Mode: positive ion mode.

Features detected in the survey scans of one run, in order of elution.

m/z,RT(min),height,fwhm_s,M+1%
506.226,15.15,1.3e1,5,-
508.237,15.16,6.6e1,12,-
566.530,15.16,4.3e1,5,-
302.961,15.16,3.1e1,5,-
674.603,15.16,2.1e1,5,-
100.015,15.17,6.3e1,12,-
536.472,15.17,5.2e1,6,-
165.990,15.17,4.6e1,7,-
564.515,15.17,4.5e1,7,-
572.476,15.17,2.5e1,5,-
506.436,15.17,2.2e1,5,-
147.951,15.17,1.6e1,6,-
580.538,15.18,4.2e1,6,-
559.349,15.18,2.0e1,5,-
600.366,15.18,1.4e1,4,-
684.578,15.18,1.3e1,6,-
515.321,15.19,5.5e1,8,-
524.479,15.19,4.8e1,8,-
592.545,15.19,4.4e1,11,-
141.958,15.19,4.1e1,8,-
114.017,15.19,3.2e1,10,-
649.601,15.19,2.0e1,7,-
831.417,15.19,2.0e1,6,-
637.610,15.19,2.0e1,4,-
513.467,15.19,1.7e1,5,-
871.417,15.20,4.8e1,7,-
634.589,15.20,3.9e1,5,-
138.979,15.20,3.4e1,12,-
553.519,15.20,2.3e1,6,-
484.447,15.20,2.0e1,3,-
605.548,15.20,1.9e1,5,-
245.870,15.20,3.6e1,6,-
527.494,15.20,1.9e1,5,-
243.880,15.21,7.4e1,3,-
592.535,15.21,3.9e1,10,-
560.479,15.21,3.4e1,4,-
616.364,15.21,2.7e1,12,-
600.497,15.21,2.3e1,4,-
113.970,15.21,2.2e1,14,-
642.541,15.21,2.2e1,3,-
547.463,15.21,2.1e1,9,-
670.581,15.21,2.1e1,9,-
927.143,15.21,2.1e1,4,-
545.448,15.21,2.0e1,6,-
103.959,15.21,1.4e1,8,-
142.991,15.22,4.7e1,12,-
223.980,15.22,4.7e1,12,-
578.517,15.22,4.1e1,3,-
494.431,15.22,3.7e1,5,-
520.455,15.22,3.7e1,5,-
467.245,15.22,3.6e1,7,-
560.467,15.22,3.3e1,5,59
588.519,15.22,3.2e1,5,-
100.016,15.23,5.7e1,11,-
550.494,15.23,4.9e1,6,-
622.576,15.23,4.3e1,9,-
100.964,15.23,2.6e1,6,-
577.516,15.23,2.5e1,5,-
633.372,15.23,1.4e1,4,-
606.553,15.24,4.8e1,9,-
618.546,15.24,4.5e1,5,-
630.536,15.24,2.6e1,7,-
579.526,15.24,2.6e1,9,-
539.499,15.24,2.2e1,5,-
441.263,15.24,1.8e1,5,-
668.565,15.24,1.7e1,4,-
115.969,15.25,6.6e1,40,-
599.371,15.25,3.0e1,6,-
523.472,15.25,2.8e1,4,-
511.468,15.25,2.8e1,3,-
535.478,15.25,2.5e1,5,-
638.599,15.25,2.4e1,4,-
765.405,15.25,2.4e1,4,-
603.364,15.25,2.0e1,3,-
554.384,15.25,1.9e1,4,-
338.326,15.25,1.5e1,9,-
733.377,15.25,1.4e1,5,-
499.471,15.25,1.4e1,5,-
146.983,15.25,3.0e1,10,-
117.964,15.25,2.8e1,18,-
644.548,15.25,2.7e1,5,-
767.407,15.25,2.5e1,8,-
672.572,15.25,2.2e1,6,-
527.511,15.25,1.8e1,6,-
691.418,15.25,1.6e1,3,-
243.876,15.26,7.9e1,11,-
101.014,15.26,3.7e1,20,-
574.487,15.26,3.3e1,7,-
656.556,15.26,2.1e1,5,-
470.435,15.26,1.8e1,5,-
471.295,15.27,6.8e1,9,-
510.462,15.27,4.4e1,6,-
520.445,15.27,3.8e1,10,-
581.526,15.27,2.3e1,2,-
533.455,15.27,1.9e1,6,-
715.119,15.27,1.5e1,4,-
186.981,15.28,5.6e1,4,-
144.986,15.28,5.0e1,6,-
590.512,15.28,3.7e1,4,-
453.760,15.28,3.6e1,8,-
624.584,15.28,3.2e1,4,-
973.477,15.28,2.7e1,5,-
494.784,15.28,2.4e1,4,-
676.632,15.28,2.3e1,3,-
484.452,15.28,2.1e1,9,-
608.561,15.29,4.5e1,14,-
540.504,15.29,3.5e1,9,-
650.617,15.29,3.2e1,13,-
525.491,15.29,2.8e1,5,-
619.543,15.29,1.8e1,4,-
766.400,15.29,1.5e1,5,-
594.551,15.30,5.2e1,7,62
552.502,15.30,4.9e1,4,-
101.012,15.30,3.8e1,7,-
518.431,15.30,2.4e1,6,-
665.622,15.30,1.7e1,4,-
542.185,15.30,1.7e1,4,-
468.428,15.30,1.6e1,5,-
559.091,15.31,6.2e1,3,-
536.476,15.31,5.6e1,6,-
576.507,15.31,5.2e1,16,-
604.532,15.31,4.5e1,13,-
508.459,15.31,4.5e1,10,-
602.526,15.31,3.9e1,3,-
632.562,15.31,3.9e1,18,-
616.537,15.31,3.7e1,3,-
494.439,15.31,3.3e1,4,-
478.398,15.31,1.9e1,4,-
766.417,15.31,1.8e1,6,-
245.872,15.31,4.1e1,5,-
441.283,15.31,4.0e1,5,-
549.486,15.31,3.2e1,3,-
537.496,15.31,2.9e1,6,-
628.520,15.31,2.5e1,4,-
167.988,15.31,1.9e1,8,-
578.531,15.32,5.0e1,4,-
534.457,15.32,4.6e1,2,-
582.551,15.32,4.3e1,5,-
142.992,15.32,3.4e1,27,-
156.994,15.32,2.1e1,4,-
125.977,15.32,1.4e1,4,-
223.983,15.33,4.4e1,8,-
639.601,15.33,1.7e1,5,-
522.468,15.34,5.1e1,8,-
270.268,15.34,5.0e1,4,-
580.532,15.34,5.0e1,10,-
526.492,15.34,3.9e1,9,-
512.483,15.34,3.2e1,5,54
663.608,15.34,2.3e1,6,-
569.540,15.34,2.0e1,6,-
839.417,15.34,1.9e1,5,-
427.275,15.35,7.4e1,6,-
562.501,15.35,5.3e1,3,-
648.591,15.35,4.5e1,9,-
540.495,15.35,4.2e1,4,-
799.468,15.35,3.5e1,5,-
617.535,15.35,3.0e1,4,-
575.482,15.35,2.5e1,4,-
555.529,15.35,2.3e1,5,-
422.323,15.35,2.2e1,8,-
185.985,15.35,1.7e1,6,-
626.493,15.35,1.6e1,3,-
449.228,15.35,1.5e1,3,-
145.958,15.36,6.5e1,10,-
610.575,15.36,4.1e1,5,-
662.608,15.36,3.0e1,5,-
551.489,15.36,2.9e1,3,-
146.978,15.36,2.3e1,4,-
675.616,15.36,2.2e1,5,-
583.553,15.36,1.9e1,4,-
273.160,15.36,1.8e1,4,-
758.507,15.36,1.6e1,4,-
767.393,15.36,1.6e1,4,-
592.528,15.36,5.0e1,7,-
632.565,15.36,4.7e1,5,50
524.474,15.36,4.6e1,3,-
631.553,15.36,2.5e1,13,-
584.576,15.36,2.3e1,4,-
686.593,15.36,2.3e1,6,-
700.615,15.36,2.2e1,12,-
313.887,15.36,2.0e1,4,-
428.272,15.36,1.9e1,3,-
337.247,15.36,1.6e1,5,-
504.421,15.36,1.5e1,4,-
536.483,15.37,5.3e1,5,-
582.542,15.37,4.3e1,6,-
664.616,15.37,3.2e1,8,-
505.216,15.37,3.1e1,6,-
501.332,15.37,2.6e1,3,-
550.498,15.38,5.9e1,4,-
566.522,15.38,5.5e1,14,-
494.431,15.38,3.1e1,5,-
532.448,15.38,3.0e1,4,-
508.235,15.38,2.9e1,8,-
256.902,15.38,1.6e1,5,-
470.451,15.38,1.5e1,4,-
603.518,15.39,2.2e1,5,-
659.570,15.39,1.6e1,5,-
538.500,15.40,7.1e1,6,-
564.503,15.40,5.3e1,5,-
560.473,15.40,5.0e1,8,-
646.574,15.40,3.9e1,9,-
610.566,15.41,5.3e1,11,-
317.267,15.41,4.8e1,3,-
660.592,15.41,3.9e1,5,-
101.511,15.41,3.8e1,16,-
570.540,15.41,2.1e1,6,-
715.134,15.41,1.7e1,4,-
223.987,15.42,5.2e1,5,-
520.454,15.42,3.8e1,9,-
674.600,15.42,2.9e1,3,-
600.513,15.42,2.6e1,3,-
100.961,15.42,2.0e1,11,-
671.575,15.42,1.6e1,7,-
113.518,15.42,1.6e1,7,-
538.494,15.42,6.6e1,30,-
578.518,15.42,6.3e1,8,-
144.981,15.42,5.5e1,11,-
512.490,15.42,3.8e1,6,-
577.497,15.42,3.1e1,4,-
525.484,15.42,2.6e1,7,-
670.595,15.42,2.2e1,3,-
391.256,15.42,1.7e1,3,-
733.380,15.43,6.6e1,11,56
644.564,15.43,3.8e1,15,-
508.451,15.43,3.5e1,7,-
498.468,15.43,3.3e1,11,-
649.590,15.43,2.9e1,6,-
509.448,15.43,2.0e1,8,-
690.625,15.43,1.9e1,5,-
528.495,15.43,1.8e1,6,-
704.653,15.43,1.7e1,5,-
215.123,15.43,1.6e1,3,-
620.563,15.44,5.3e1,9,-
510.459,15.44,4.9e1,4,-
630.550,15.44,3.0e1,10,-
117.961,15.44,2.0e1,4,-
521.450,15.44,1.8e1,3,-
967.483,15.44,1.4e1,4,-
550.493,15.45,6.3e1,4,-
634.579,15.45,5.9e1,8,-
590.514,15.45,5.3e1,5,-
383.261,15.45,4.9e1,7,-
165.992,15.45,3.1e1,5,-
614.521,15.45,2.5e1,3,-
541.504,15.45,2.5e1,2,-
598.584,15.45,1.9e1,5,-
102.129,15.45,1.3e1,6,-
636.585,15.46,5.1e1,6,-
574.492,15.46,4.4e1,11,-
591.520,15.46,3.7e1,11,-
686.598,15.46,2.6e1,5,-
182.962,15.47,5.8e1,8,-
651.606,15.47,2.6e1,5,-
509.460,15.47,2.1e1,8,-
510.470,15.47,4.8e1,5,-
622.578,15.47,4.7e1,10,-
549.474,15.47,3.5e1,11,-
579.531,15.47,3.4e1,10,-
609.576,15.47,2.6e1,3,-
625.574,15.47,1.9e1,4,-
729.363,15.48,6.4e1,5,-
596.563,15.48,5.1e1,8,-
145.954,15.48,4.3e1,9,-
565.508,15.48,3.7e1,8,-
542.523,15.48,2.8e1,4,-
718.644,15.48,2.0e1,4,-
927.158,15.48,1.9e1,6,-
650.597,15.49,4.8e1,3,-
607.552,15.49,3.1e1,5,-
338.329,15.49,2.4e1,4,-
229.138,15.49,2.4e1,9,-
158.965,15.49,2.0e1,6,-
313.897,15.49,1.7e1,7,-
660.594,15.50,3.7e1,3,-
638.603,15.50,3.4e1,8,-
549.483,15.50,3.3e1,5,-
621.568,15.50,3.3e1,22,-
101.016,15.50,2.9e1,9,-
442.283,15.50,2.4e1,3,-
110.021,15.50,2.4e1,14,-
570.563,15.50,2.1e1,6,-
547.457,15.50,1.6e1,4,-
117.965,15.50,1.4e1,6,-
423.290,15.51,5.9e1,3,-
540.511,15.51,5.0e1,8,-
512.480,15.51,4.9e1,6,-
616.529,15.51,4.5e1,8,-
494.432,15.51,3.3e1,5,-
614.512,15.51,3.2e1,8,-
138.983,15.51,2.8e1,7,-
765.406,15.51,2.5e1,7,-
645.566,15.51,2.3e1,5,-
522.461,15.52,4.5e1,8,-
539.493,15.52,2.9e1,8,-
497.453,15.52,2.0e1,9,-
671.570,15.52,1.7e1,7,-
504.422,15.52,1.6e1,5,-
749.443,15.52,1.4e1,3,-
466.402,15.52,1.4e1,5,-
579.522,15.53,3.8e1,9,-
563.486,15.53,3.2e1,7,-
575.481,15.53,2.6e1,5,-
704.641,15.53,1.9e1,3,-
734.427,15.53,1.9e1,5,-
548.479,15.54,6.1e1,10,-
563.497,15.54,4.2e1,9,-
658.578,15.54,3.8e1,7,-
586.487,15.54,3.4e1,15,-
688.626,15.54,3.1e1,4,-
498.479,15.54,3.1e1,8,-
528.502,15.54,2.4e1,3,-
592.540,15.55,6.8e1,14,-
632.562,15.55,5.5e1,11,-
582.550,15.55,5.2e1,6,-
636.599,15.55,4.7e1,4,-
526.487,15.55,4.4e1,4,-
662.599,15.55,4.3e1,16,-
690.616,15.55,2.9e1,8,-
566.518,15.56,7.4e1,14,-
284.894,15.56,3.2e1,5,-
498.457,15.56,2.9e1,5,-
101.014,15.56,2.6e1,20,-
515.309,15.56,1.8e1,5,-
687.595,15.56,1.7e1,4,-
536.480,15.57,6.7e1,13,-
593.231,15.57,5.7e1,3,-
692.646,15.57,3.5e1,4,-
595.539,15.57,3.4e1,4,-
665.635,15.57,2.5e1,4,-
644.552,15.58,4.2e1,4,-
520.453,15.58,3.4e1,5,-
537.492,15.58,3.0e1,8,-
542.516,15.58,2.5e1,4,-
286.895,15.58,2.1e1,5,-
702.624,15.58,2.7e1,6,-
571.455,15.58,2.4e1,5,-
625.613,15.58,2.3e1,6,-
568.537,15.59,6.1e1,20,-
690.627,15.59,3.2e1,10,47
932.553,15.59,2.6e1,4,-
672.594,15.59,2.5e1,5,-
181.120,15.59,1.3e1,5,-
588.501,15.60,4.7e1,24,-
615.367,15.60,3.9e1,4,-
619.548,15.60,3.5e1,14,-
471.294,15.60,2.8e1,5,-
675.616,15.60,2.3e1,3,-
381.223,15.60,1.8e1,7,-
467.259,15.60,1.7e1,8,-
102.099,15.60,1.4e1,5,-
140.995,15.61,6.7e1,23,-
383.253,15.61,5.3e1,4,-
633.365,15.61,3.9e1,5,-
229.129,15.61,1.6e1,5,-
451.255,15.61,1.4e1,6,-
525.486,15.62,3.1e1,4,-
642.548,15.62,3.0e1,5,-
704.650,15.62,2.3e1,5,-
596.559,15.63,5.1e1,6,-
182.960,15.63,4.5e1,6,-
507.242,15.63,3.6e1,3,-
546.460,15.63,3.5e1,5,-
676.615,15.63,3.5e1,4,-
688.612,15.63,3.1e1,4,-
103.964,15.63,1.7e1,7,-
732.692,15.63,1.3e1,5,-
115.971,15.64,2.9e1,5,-
103.961,15.64,2.2e1,8,-
505.218,15.64,1.8e1,4,-
554.524,15.64,6.1e1,9,-
577.510,15.64,3.7e1,4,-
605.537,15.64,3.7e1,11,-
656.538,15.64,3.2e1,5,-
146.983,15.64,2.8e1,9,-
623.587,15.64,2.7e1,5,-
526.498,15.65,5.5e1,21,-
646.585,15.65,5.4e1,6,-
512.482,15.65,3.8e1,14,-
537.478,15.65,3.4e1,14,-
621.554,15.65,3.3e1,3,-
284.898,15.65,2.6e1,5,-
570.552,15.65,2.4e1,12,-
673.600,15.65,1.6e1,4,-
534.462,15.66,5.2e1,22,-
660.589,15.66,4.2e1,8,-
765.396,15.66,2.2e1,3,-
559.456,15.66,1.6e1,6,-
591.507,15.67,5.4e1,6,-
600.505,15.67,3.8e1,8,-
628.536,15.67,3.6e1,3,-
603.531,15.67,3.4e1,6,-
482.440,15.67,2.4e1,6,-
603.365,15.67,1.5e1,6,-
562.493,15.68,6.6e1,14,-
602.527,15.68,5.0e1,5,-
338.328,15.68,5.0e1,14,-
588.511,15.68,4.9e1,5,-
560.473,15.68,4.6e1,9,-
644.560,15.68,4.4e1,9,66
